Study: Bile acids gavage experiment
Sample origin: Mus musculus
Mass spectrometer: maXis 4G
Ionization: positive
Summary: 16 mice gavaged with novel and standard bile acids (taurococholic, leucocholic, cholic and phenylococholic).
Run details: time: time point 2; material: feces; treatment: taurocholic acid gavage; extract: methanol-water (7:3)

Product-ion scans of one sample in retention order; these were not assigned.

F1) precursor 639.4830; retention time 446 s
m/z	intensité
184.073	2
321.209	4
339.219	70
340.223	11
341.209	5
346.268	5
357.229	100
358.231	16
359.230	4
375.196	3
375.241	59
376.245	13
377.235	2
381.246	2
398.257	2
639.488	11

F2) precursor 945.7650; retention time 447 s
m/z	intensité
89.060	2
167.073	2
297.243	2
323.250	4
324.257	2
337.281	3
341.199	4
343.221	2
345.236	100
346.239	27
347.250	2
358.235	2
519.305	2
536.224	3
540.259	2
639.485	3
640.490	9
641.496	10
642.489	3
643.472	9
644.004	3
943.980	2

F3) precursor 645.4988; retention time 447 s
m/z	intensité
141.099	3
197.082	2
279.227	3
293.202	3
319.226	4
320.229	2
323.258	3
335.212	2
343.219	3
344.222	2
345.237	100
346.269	51
347.226	7
347.273	14
360.232	3
361.218	5
375.256	2
377.238	2
390.152	2
403.251	3
607.480	2
643.430	4

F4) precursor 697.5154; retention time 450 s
m/z	intensité
133.087	10
140.066	6
141.086	6
147.103	10
177.111	10
178.114	8
179.066	7
187.150	6
199.058	7
323.253	10
331.155	7
336.177	7
345.249	9
346.268	39
347.275	7
352.210	6
393.216	8
394.831	6
517.341	7
674.209	6
695.337	7
697.520	100

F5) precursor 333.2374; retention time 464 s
m/z	intensité
91.060	100
92.063	26
193.031	6
232.138	5
240.268	54
240.864	5
241.279	14
258.902	5

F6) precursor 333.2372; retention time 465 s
m/z	intensité
91.059	100
92.060	11
123.083	5
125.018	4
157.106	4
189.052	4
238.887	4
240.266	66
241.270	18
242.272	4
243.259	4

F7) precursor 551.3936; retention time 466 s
m/z	intensité
93.073	19
123.120	10
131.000	8
149.013	29
167.026	25
175.147	8
197.082	8
197.123	30
198.117	14
206.123	19
243.143	23
263.206	8
263.232	18
319.194	16
337.202	62
338.213	10
355.215	9
374.258	100
374.757	8
375.254	22
377.201	8
393.228	15

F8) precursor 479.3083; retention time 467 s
m/z	intensité
107.089	6
121.105	9
161.136	7
167.103	7
173.134	6
187.034	9
188.039	13
189.164	6
201.163	12
215.182	12
243.212	8
261.182	6
321.256	7
327.190	18
328.193	7
336.173	7
357.275	43
358.282	11
395.247	12
427.367	6
445.315	6
479.307	100

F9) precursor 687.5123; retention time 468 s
m/z	intensité
191.123	3
196.131	2
206.137	3
214.148	3
263.186	2
307.155	2
331.219	4
333.240	100
334.241	25
335.216	2
335.242	3
377.262	16
378.267	3

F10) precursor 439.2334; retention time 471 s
m/z	intensité
95.092	3
109.105	3
123.049	3
165.092	3
177.010	3
209.116	2
217.085	3
217.191	2
225.170	3
235.139	2
317.241	2
319.194	25
320.193	6
337.115	3
337.204	100
338.207	14
355.210	13
356.221	6
360.210	2
362.240	3
437.212	2
437.238	3

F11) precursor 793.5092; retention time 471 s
m/z	intensité
117.098	4
133.091	11
147.100	3
177.107	4
319.193	12
320.196	5
337.202	71
338.162	3
338.208	22
355.214	10
356.211	3
375.226	3
377.264	15
393.228	100
394.230	21
395.235	4
437.172	6
438.292	3
439.235	30
439.331	3
440.234	9
441.246	3

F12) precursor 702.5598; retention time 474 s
m/z	intensité
117.097	3
133.090	3
191.120	3
217.196	2
222.081	2
261.140	2
310.180	2
346.278	2
347.249	2
348.286	100
349.293	23
350.293	4
377.266	46
378.269	5
379.276	2
391.335	2
448.312	2
650.873	2

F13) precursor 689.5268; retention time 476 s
m/z	intensité
103.084	2
147.101	4
156.978	3
235.151	3
317.181	8
323.199	9
333.218	3
335.190	14
335.257	33
336.196	3
336.250	4
348.287	4
353.161	3
361.218	2
365.253	3
375.228	2
377.160	4
377.264	100
378.267	22
379.289	3
469.371	3
687.488	3

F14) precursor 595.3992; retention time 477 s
m/z	intensité
208.064	2
290.115	2
317.048	3
317.176	100
317.375	2
318.182	17
335.188	98
336.192	25
337.195	3
339.174	2
353.197	2
462.267	3
464.274	5

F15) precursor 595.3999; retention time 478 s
m/z	intensité
84.087	5
142.938	6
165.007	5
181.082	5
243.175	6
281.139	10
292.079	6
313.113	5
317.177	51
318.184	15
319.245	5
331.272	5
335.136	5
335.188	100
336.194	13
337.247	7
353.188	6
357.184	5
457.337	5
462.256	6
464.279	5
535.335	6

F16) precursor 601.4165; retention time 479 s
m/z	intensité
148.009	6
164.022	6
183.112	6
190.050	6
201.126	6
203.172	6
209.121	7
213.126	5
221.187	6
240.923	6
253.113	5
297.129	5
322.158	7
323.194	100
324.197	20
335.178	6
338.264	5
349.153	6
449.293	5
465.246	5
519.330	7
583.113	6

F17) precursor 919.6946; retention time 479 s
m/z	intensité
235.157	3
323.188	3
469.354	2
470.281	2
470.333	45
471.339	100
472.343	35
473.345	7
917.655	4

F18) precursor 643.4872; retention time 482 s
m/z	intensité
89.062	9
103.082	2
127.112	3
147.116	3
161.140	3
175.132	3
201.108	3
223.092	3
264.239	3
317.173	3
331.153	3
331.221	100
332.226	28
333.233	7
335.189	8
335.254	56
336.261	4
352.853	3
369.233	3
449.338	2
472.290	3
560.283	3

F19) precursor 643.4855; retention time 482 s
m/z	intensité
86.101	4
109.102	3
133.087	3
145.127	4
158.966	3
169.050	3
184.892	3
187.116	3
199.152	3
208.096	3
245.220	5
251.120	3
293.213	6
303.187	3
331.222	100
332.227	21
335.253	78
336.254	5
337.243	4
396.285	3
478.264	3
551.344	3

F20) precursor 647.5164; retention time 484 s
m/z	intensité
98.992	5
101.062	3
107.087	4
129.100	4
183.140	4
191.118	4
226.949	4
279.226	4
299.126	4
319.171	4
331.220	11
332.219	7
335.216	5
335.254	100
336.255	24
337.094	4
337.260	6
375.265	4
402.118	4
496.744	4
523.321	4
631.489	4

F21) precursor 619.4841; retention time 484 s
m/z	intensité
89.067	7
115.079	6
148.002	9
159.125	6
213.114	7
287.129	5
303.131	6
307.223	100
308.226	22
311.139	9
331.231	6
332.227	7
334.247	8
335.196	7
335.254	34
336.254	7
339.219	8
393.980	7
504.274	7
540.011	18
558.012	5
617.409	7

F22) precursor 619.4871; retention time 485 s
m/z	intensité
89.062	26
101.065	29
123.049	28
127.073	30
133.095	40
148.013	29
153.087	31
155.068	30
261.207	27
307.222	100
308.236	32
311.212	35
333.209	28
335.254	31
384.862	29
445.149	28
455.987	38
486.267	43
504.265	28
509.265	38
540.001	91
558.015	47

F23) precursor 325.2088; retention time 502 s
m/z	intensité
82.070	8
91.062	9
95.090	7
107.089	8
109.106	7
135.108	7
141.132	7
147.122	11
149.145	7
153.138	9
159.116	7
167.069	7
184.209	13
185.211	9
186.223	100
187.220	18
203.030	7

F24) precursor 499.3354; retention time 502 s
m/z	intensité
121.108	4
151.074	5
161.089	3
171.109	3
175.972	3
181.088	5
184.892	3
191.078	4
212.100	3
217.041	3
224.130	4
227.142	3
267.159	3
337.154	3
337.206	5
403.315	4
481.330	3
483.353	5
497.290	5
499.335	100

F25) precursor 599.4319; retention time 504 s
m/z	intensité
97.070	2
126.026	3
137.059	2
137.102	3
191.182	2
209.139	2
221.155	2
227.176	2
237.147	3
256.944	2
273.152	3
319.188	14
320.196	4
337.205	100
337.250	4
338.206	15
340.271	2
355.214	11
356.218	5
464.280	3
486.270	3
528.369	2

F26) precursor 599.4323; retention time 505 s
m/z	intensité
91.060	4
123.048	5
136.076	4
147.119	4
148.006	6
173.030	4
179.185	3
187.141	3
269.131	4
272.121	4
312.215	4
313.133	4
319.189	12
320.199	9
324.160	4
326.214	6
337.203	100
338.204	21
339.210	7
349.173	4
355.219	11
443.218	4

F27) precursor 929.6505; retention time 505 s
m/z	intensité
133.100	6
143.103	7
147.106	7
148.111	6
161.110	7
191.126	10
205.142	10
279.189	7
281.136	6
301.242	6
325.213	100
326.211	14
337.275	14
338.279	7
367.233	6
443.238	7
486.342	7
627.424	24
627.469	7
628.433	7
877.566	6
929.649	12

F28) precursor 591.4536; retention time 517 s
m/z	intensité
87.048	5
89.067	10
103.080	4
123.046	3
133.087	8
135.007	3
147.104	5
177.114	5
180.104	3
191.131	3
195.096	3
240.919	8
251.125	4
277.219	5
293.207	13
321.238	11
325.209	9
326.213	5
335.249	4
355.217	4
589.405	4
591.456	100

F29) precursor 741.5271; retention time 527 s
m/z	intensité
101.064	27
103.081	26
129.097	14
131.074	18
131.108	12
133.087	56
145.112	12
147.105	69
159.138	15
161.118	16
165.098	12
177.116	90
191.129	100
192.126	16
203.164	14
205.146	33
206.145	21
227.125	15
233.180	21
235.154	14
249.171	23
263.185	18

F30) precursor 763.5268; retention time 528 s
m/z	intensité
89.066	12
101.063	13
103.081	23
117.096	13
129.093	18
131.109	10
133.090	53
147.105	32
159.138	29
161.119	15
175.137	18
177.113	41
187.120	10
191.128	100
205.142	28
213.110	15
215.145	9
221.140	17
235.149	10
247.186	10
249.170	25
307.211	14
